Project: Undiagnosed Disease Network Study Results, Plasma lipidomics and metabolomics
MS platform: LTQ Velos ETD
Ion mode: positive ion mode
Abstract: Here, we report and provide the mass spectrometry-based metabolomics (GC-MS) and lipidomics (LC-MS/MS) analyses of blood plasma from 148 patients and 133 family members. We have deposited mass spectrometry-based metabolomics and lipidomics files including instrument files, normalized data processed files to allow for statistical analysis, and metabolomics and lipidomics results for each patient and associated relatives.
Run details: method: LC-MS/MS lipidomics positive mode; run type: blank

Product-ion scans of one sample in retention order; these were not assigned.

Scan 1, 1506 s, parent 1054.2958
147.066 237
149.045 698
221.084 999
222.085 232
225.043 583
239.095 278
281.051 807
282.053 266
285.010 375
299.062 491
300.061 182
341.018 564
342.018 312
344.975 206
355.070 880
356.070 458
359.029 432
415.037 325

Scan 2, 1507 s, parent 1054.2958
147.066 149
149.045 637
207.032 132
221.084 820
225.043 465
239.095 245
266.999 178
281.051 819
285.009 358
299.062 543
326.966 112
341.018 654
344.978 138
355.070 999
359.029 450
400.985 194
415.037 329
429.088 102

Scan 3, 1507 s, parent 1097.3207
669.714 122
813.844 202
837.934 317
845.639 129
910.182 215
953.182 313
961.708 169
984.056 283
996.306 254
1003.310 231
1037.270 260
1038.160 863
1050.677 176
1060.907 251
1066.022 181
1077.947 358
1078.968 999
1079.948 704

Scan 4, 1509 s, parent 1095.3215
456.468 260
864.411 259
908.911 447
924.871 144
960.662 136
1005.850 154
1008.061 178
1019.824 130
1022.201 174
1023.192 184
1033.958 198
1052.912 243
1062.187 246
1066.769 146
1074.940 347
1075.764 338
1077.888 999
1078.859 426

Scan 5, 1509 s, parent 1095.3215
656.702 139
887.714 167
896.194 195
937.979 194
979.893 286
1006.990 403
1010.667 370
1031.347 147
1035.392 160
1036.049 148
1036.961 166
1037.738 237
1048.864 158
1055.343 345
1059.055 203
1074.906 269
1077.259 999
1078.083 990

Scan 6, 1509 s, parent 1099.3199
629.516 222
640.257 227
783.984 187
911.830 203
925.856 277
955.829 165
979.911 251
985.177 183
1021.760 158
1038.889 401
1039.980 290
1053.057 292
1053.889 409
1062.815 228
1066.419 239
1070.073 287
1081.020 378
1081.988 999

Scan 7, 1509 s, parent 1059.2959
149.044 989
221.084 999
222.085 551
223.081 360
225.043 620
281.051 673
282.051 729
283.048 904
299.062 592
300.062 372
301.059 662
341.020 473
343.016 514
355.070 776
356.069 614
357.068 892
358.069 488
361.025 415

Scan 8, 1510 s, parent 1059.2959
267.057 211
281.013 406
282.035 220
283.158 312
284.156 265
285.051 198
342.998 230
355.025 794
356.108 682
357.045 999
358.108 591
359.063 184
429.084 273
430.065 374
431.112 370
432.087 276
505.163 242
506.059 316

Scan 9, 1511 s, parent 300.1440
98.001 212
106.104 69
111.099 58
114.120 78
123.026 140
131.012 68
163.197 73
168.011 163
183.139 260
199.099 77
223.178 127
226.025 79
239.765 381
241.119 57
242.219 301
265.107 65
282.086 533
283.185 999

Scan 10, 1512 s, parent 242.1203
81.950 26
98.033 117
114.091 20
125.998 28
154.041 30
168.989 118
174.034 22
181.958 999
182.973 166
184.035 85
196.131 80
198.918 82
200.080 44
200.924 37
224.124 388
225.147 102

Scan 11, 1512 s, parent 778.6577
93.085 77
209.012 221
209.205 76
211.028 90
218.908 77
221.048 753
225.007 184
227.022 106
237.043 999
239.058 705
239.153 82
253.038 603
255.053 226
271.049 267
352.350 78
371.167 85
480.905 82
510.098 85

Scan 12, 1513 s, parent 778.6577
731.524 57
743.539 999
760.680 81
761.575 171

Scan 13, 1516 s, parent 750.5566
369.096 119
522.293 84
553.370 92
580.552 109
663.497 211
665.461 143
676.608 95
690.553 273
691.541 121
692.356 337
709.613 93
714.708 102
715.561 877
719.803 98
731.702 236
732.634 999
733.528 629
741.632 152

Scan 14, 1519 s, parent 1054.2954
147.066 243
149.045 839
221.084 999
222.085 245
225.043 614
239.094 233
266.999 199
281.051 781
282.052 284
285.009 358
299.062 624
341.018 588
342.018 272
344.976 179
355.070 959
356.071 483
359.029 533
415.037 231

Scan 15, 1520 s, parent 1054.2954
147.066 161
149.045 647
207.032 164
221.084 883
225.043 513
239.095 308
266.999 183
281.051 852
285.009 385
299.062 598
326.965 119
341.017 631
344.977 145
355.070 999
359.029 494
400.984 177
415.036 359
429.088 90

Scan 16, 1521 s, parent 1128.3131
147.066 213
149.045 829
221.084 999
222.085 188
225.043 713
239.095 311
266.999 223
281.051 839
282.051 204
285.010 426
299.062 588
341.018 742
342.018 294
355.070 896
356.070 323
359.029 527
360.030 230
415.037 255

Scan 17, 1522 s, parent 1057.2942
280.925 537
281.923 243
282.959 299
355.011 999
355.987 693
357.005 403
358.033 234
429.066 281
430.039 313
431.014 205
503.974 236
504.984 176
505.975 180
805.351 220
996.863 216
997.794 214
1038.870 285
1039.717 321

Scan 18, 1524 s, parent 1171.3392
795.365 679
925.373 156
1028.143 779
1068.970 203
1110.885 568
1124.149 400
1153.781 999

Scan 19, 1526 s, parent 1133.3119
149.045 999
221.084 993
222.085 366
223.080 397
225.043 670
281.051 721
282.052 496
283.048 631
285.009 369
299.061 462
341.017 540
342.019 388
343.015 516
355.070 507
356.070 444
357.067 767
360.028 356
361.027 488

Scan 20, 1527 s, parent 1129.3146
147.066 226
149.045 854
221.085 999
222.085 253
225.043 511
239.096 293
266.998 215
281.051 802
282.052 260
285.009 371
299.062 599
341.017 654
342.020 199
355.069 741
356.072 337
359.029 545
360.028 244
415.036 208

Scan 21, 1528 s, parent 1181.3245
847.711 261
903.222 232
906.021 235
940.028 212
1011.024 204
1012.923 235
1078.795 266
1093.146 306
1121.748 251
1124.052 230
1127.941 493
1135.231 179
1144.725 809
1145.699 294
1146.427 815
1148.819 188
1162.844 588
1163.519 999

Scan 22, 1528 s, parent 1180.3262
821.568 150
851.778 186
853.601 175
1006.018 271
1064.018 182
1075.870 231
1077.931 185
1089.647 139
1091.859 240
1097.958 134
1117.924 435
1120.011 414
1120.625 177
1121.845 195
1135.737 123
1148.886 344
1161.959 999
1162.724 263

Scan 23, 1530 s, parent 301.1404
139.135 202
168.179 463
170.998 309
181.132 188
189.035 376
190.972 152
200.900 166
212.997 295
215.091 245
224.032 151
229.271 209
239.150 378
241.002 553
245.278 431
255.152 284
266.275 270
283.153 999
284.038 161

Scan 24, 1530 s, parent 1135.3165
282.908 208
341.960 199
342.975 258
344.897 237
354.981 309
356.020 404
356.948 711
358.022 468
358.939 384
429.001 242
429.981 465
430.989 999
432.102 605
432.984 460
434.001 307
505.021 209
1116.801 198
1117.887 299

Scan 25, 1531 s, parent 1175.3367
723.605 584
827.624 345
894.941 380
922.377 231
923.786 337
934.942 256
994.125 275
1000.964 236
1042.547 250
1046.018 289
1061.417 249
1101.035 269
1106.910 249
1112.761 269
1114.996 307
1116.195 236
1157.417 999
1167.200 268

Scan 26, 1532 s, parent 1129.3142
149.045 762
207.033 266
221.084 999
225.043 655
239.095 387
266.998 284
281.051 737
282.051 246
285.010 519
299.062 705
300.062 214
341.018 725
342.016 316
355.070 893
356.070 419
359.029 653
360.029 231
415.038 273

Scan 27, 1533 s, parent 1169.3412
366.440 114
488.362 297
563.979 163
697.359 101
736.072 295
766.568 190
767.192 322
859.675 505
984.616 203
1038.816 576
1069.647 167
1096.792 131
1110.813 457
1129.603 127
1137.054 156
1138.637 131
1142.161 145
1153.870 999

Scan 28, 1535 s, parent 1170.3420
981.872 195
1037.695 295
1038.860 305
1054.386 163
1056.067 165
1067.924 255
1081.863 298
1082.808 215
1085.623 259
1107.750 188
1109.056 206
1110.460 637
1112.362 247
1120.231 215
1135.053 284
1148.124 312
1151.901 340
1152.868 999

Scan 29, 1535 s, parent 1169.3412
435.401 103
766.559 105
803.394 87
856.857 94
982.942 101
1033.464 93
1037.579 204
1067.223 88
1079.375 125
1080.911 244
1092.836 86
1094.980 159
1107.034 98
1108.130 142
1108.985 143
1123.933 164
1150.728 968
1151.794 999

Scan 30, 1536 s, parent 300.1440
114.143 69
115.129 99
124.041 145
135.137 50
136.983 221
140.019 82
149.090 74
212.133 234
214.267 107
217.046 146
222.021 45
223.764 107
241.176 160
254.058 60
258.231 151
265.334 165
282.237 844
283.165 999

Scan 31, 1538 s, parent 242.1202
142.187 54
153.101 78
160.911 38
167.140 38
169.055 114
180.990 70
182.016 999
183.038 158
184.098 135
194.998 40
196.083 90
200.017 141
200.905 42
205.132 112
214.168 54
223.092 146
224.148 576
225.080 258

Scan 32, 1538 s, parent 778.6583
151.041 66
209.012 264
221.048 875
225.005 89
225.063 90
227.023 227
237.043 999
239.058 684
243.016 100
253.038 553
255.053 260
258.042 79
271.049 308
271.180 71
323.126 73
357.143 96
371.162 120
640.483 71

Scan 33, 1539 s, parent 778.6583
731.507 62
742.954 138
743.578 999
760.694 107
761.552 190

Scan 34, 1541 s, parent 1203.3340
147.066 224
149.045 906
207.032 189
221.085 986
222.086 193
225.043 824
239.095 254
266.999 217
281.051 999
282.051 223
285.010 452
299.062 631
341.018 754
342.018 258
355.070 751
356.070 212
359.029 583
415.036 326

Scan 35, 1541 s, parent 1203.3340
147.065 239
149.045 707
221.084 999
225.043 687
239.095 240
266.999 207
281.051 797
282.052 229
285.010 393
299.062 543
300.062 200
341.017 698
342.018 230
355.071 632
356.071 251
359.029 548
360.029 267
415.037 324

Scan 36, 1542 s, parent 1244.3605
353.268 77
777.545 42
896.737 34
933.570 41
1068.131 27
1100.732 77
1160.865 69
1177.056 73
1185.637 29
1187.640 73
1189.335 37
1198.953 65
1199.835 39
1201.368 55
1209.113 86
1217.067 42
1226.932 999
1227.919 414

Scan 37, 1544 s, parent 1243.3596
397.056 26
716.341 31
833.604 102
910.653 154
1023.037 76
1108.034 63
1110.039 33
1111.749 54
1148.249 50
1153.862 68
1169.704 168
1188.853 154
1195.609 42
1213.826 94
1222.662 104
1225.572 999
1226.416 171
1228.281 61

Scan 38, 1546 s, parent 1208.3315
281.010 575
282.129 349
283.053 469
284.126 289
341.052 323
343.056 488
355.147 523
356.069 331
357.101 907
358.073 358
429.099 569
430.163 563
431.080 999
432.035 627
433.074 514
505.095 698
506.137 484
507.135 403

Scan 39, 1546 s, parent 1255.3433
782.865 167
808.386 148
849.050 226
881.030 108
1003.648 174
1020.722 148
1065.968 154
1118.271 446
1118.891 145
1137.137 128
1153.136 167
1195.007 464
1196.989 216
1210.633 309
1218.989 315
1225.048 178
1225.695 106
1237.685 999

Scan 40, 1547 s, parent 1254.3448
371.130 375
463.373 500
649.537 494
853.880 328
855.774 306
919.714 238
933.972 330
1031.882 355
1060.976 325
1120.171 747
1124.139 433
1169.258 251
1191.959 380
1194.183 438
1196.552 501
1212.749 346
1235.860 999
1236.632 871

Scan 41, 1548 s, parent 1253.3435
419.145 186
1103.608 284
1133.645 185
1140.125 194
1168.724 347
1179.251 194
1193.086 457
1194.683 233
1195.751 184
1206.420 207
1207.324 342
1210.161 191
1212.515 359
1223.554 262
1234.479 469
1235.146 850
1235.804 999
1236.559 172

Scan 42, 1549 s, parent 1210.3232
269.943 341
282.950 479
355.071 341
356.153 451
357.126 641
359.117 409
430.069 342
431.246 931
432.101 999
433.072 594
434.180 299
504.226 300
505.042 416
506.192 396
507.107 586
509.117 441
1191.918 590
1193.076 633

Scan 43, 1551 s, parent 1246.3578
503.116 105
589.437 392
620.292 160
843.355 55
1114.014 356
1160.724 924
1186.932 839
1190.249 351
1196.935 139
1199.463 238
1224.777 258
1228.018 75
1229.123 999

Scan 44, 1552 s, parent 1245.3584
299.142 47
541.458 123
942.385 54
977.958 160
996.935 45
1018.397 118
1185.562 158
1192.881 74
1213.724 96
1217.058 34
1226.795 143
1227.858 999

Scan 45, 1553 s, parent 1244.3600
507.328 144
638.545 111
937.911 23
939.095 97
941.924 56
996.179 104
1002.951 75
1154.456 20
1180.276 165
1184.007 31
1187.318 246
1189.198 38
1194.669 126
1208.869 105
1210.770 73
1212.596 29
1226.059 999
1226.975 397

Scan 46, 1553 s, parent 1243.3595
431.156 96
891.320 51
925.014 78
953.065 80
1083.557 69
1111.022 90
1111.865 61
1148.667 50
1157.688 44
1182.967 85
1189.995 43
1196.948 67
1199.405 51
1207.583 187
1214.057 72
1218.296 44
1224.871 877
1225.791 999

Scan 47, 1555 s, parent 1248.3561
853.026 215
908.802 185
1027.716 132
1085.696 172
1135.161 170
1145.835 171
1160.308 203
1187.916 352
1188.828 182
1202.102 137
1204.967 127
1208.955 109
1212.686 322
1213.763 113
1216.053 175
1217.876 182
1229.950 999
1231.022 730

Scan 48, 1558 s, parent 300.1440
89.104 79
99.084 186
100.108 446
109.059 141
155.059 139
176.027 83
186.084 205
195.118 160
196.183 320
218.250 272
226.926 180
240.130 173
241.028 176
242.068 363
254.214 313
257.120 127
266.335 221
283.168 999

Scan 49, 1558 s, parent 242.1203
98.050 69
107.094 36
125.112 36
138.124 34
142.021 50
143.097 45
152.144 45
163.168 27
169.092 91
172.086 30
182.075 999
183.092 208
183.884 42
196.107 91
199.194 79
200.129 133
223.117 151
224.225 480

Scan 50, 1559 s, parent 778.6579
90.100 54
102.091 57
109.930 56
209.012 227
221.048 715
225.007 126
227.022 189
237.043 999
239.059 584
243.018 79
253.038 552
255.053 190
271.048 212
303.704 52
307.044 59
332.312 66
491.333 77
653.162 56

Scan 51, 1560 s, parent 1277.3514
147.066 256
149.045 783
207.032 213
221.085 999
225.043 733
239.094 254
266.999 182
281.051 789
282.052 236
285.010 428
299.061 617
341.018 576
342.019 180
344.977 187
355.070 579
356.071 297
359.028 475
415.036 190

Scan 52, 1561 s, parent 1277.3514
147.066 233
149.045 841
221.084 999
222.086 191
225.043 716
239.095 344
266.999 251
281.051 940
282.052 215
285.009 463
299.062 592
341.018 645
344.977 227
355.070 714
356.071 226
359.029 560
400.985 225
415.037 266

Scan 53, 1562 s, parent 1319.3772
909.777 480
1017.117 197
1020.848 200
1025.783 180
1203.655 224
1219.266 241
1219.895 480
1222.981 366
1234.884 267
1255.978 175
1257.977 246
1259.349 438
1261.988 256
1264.635 222
1268.048 557
1275.020 268
1301.022 555
1302.199 999

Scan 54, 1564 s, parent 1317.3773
912.549 266
1088.708 323
1143.126 173
1182.211 142
1212.426 124
1230.959 279
1231.658 787
1255.304 138
1256.372 283
1264.704 151
1266.750 647
1267.970 144
1271.006 599
1276.086 152
1284.787 122
1289.596 111
1299.186 999
1300.038 569

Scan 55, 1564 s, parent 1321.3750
366.244 421
759.335 318
1133.868 383
1232.829 239
1258.964 424
1265.337 400
1275.315 193
1279.806 361
1302.902 75
1304.031 999

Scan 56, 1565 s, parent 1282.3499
281.041 318
281.978 254
283.015 451
340.977 344
342.055 411
343.005 428
355.115 679
356.067 459
357.113 999
358.024 476
429.005 431
430.036 536
431.017 702
432.071 396
433.039 504
504.027 346
505.090 358
507.112 284

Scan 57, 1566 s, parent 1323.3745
1017.740 529
1066.714 365
1095.015 329
1112.893 86
1150.134 297
1192.228 275
1244.808 515
1248.968 545
1259.571 297
1262.900 308
1263.745 999
1265.977 388
1279.495 434
1292.815 367
1304.921 126
1305.859 346

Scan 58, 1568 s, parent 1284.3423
282.996 306
284.957 225
340.983 234
343.938 332
355.023 366
356.117 223
357.033 999
358.079 481
358.970 514
359.986 324
430.085 269
431.060 526
432.054 344
433.068 237
505.131 266
506.098 336
1266.416 282
1267.070 242

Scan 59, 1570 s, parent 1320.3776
604.570 440
677.342 319
936.381 494
952.767 571
1006.055 411
1008.794 669
1062.182 511
1068.402 339
1122.107 649
1145.055 180
1226.938 314
1230.120 999
1256.221 518
1258.308 377
1260.052 446
1274.499 476
1282.104 648
1302.475 894

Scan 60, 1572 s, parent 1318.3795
353.160 222
453.275 254
919.031 325
1067.432 585
1117.907 105
1134.222 103
1186.287 118
1210.304 320
1220.842 842
1256.962 451
1257.712 246
1259.769 420
1267.786 364
1274.305 148
1282.136 175
1288.506 134
1299.824 999
1301.146 75
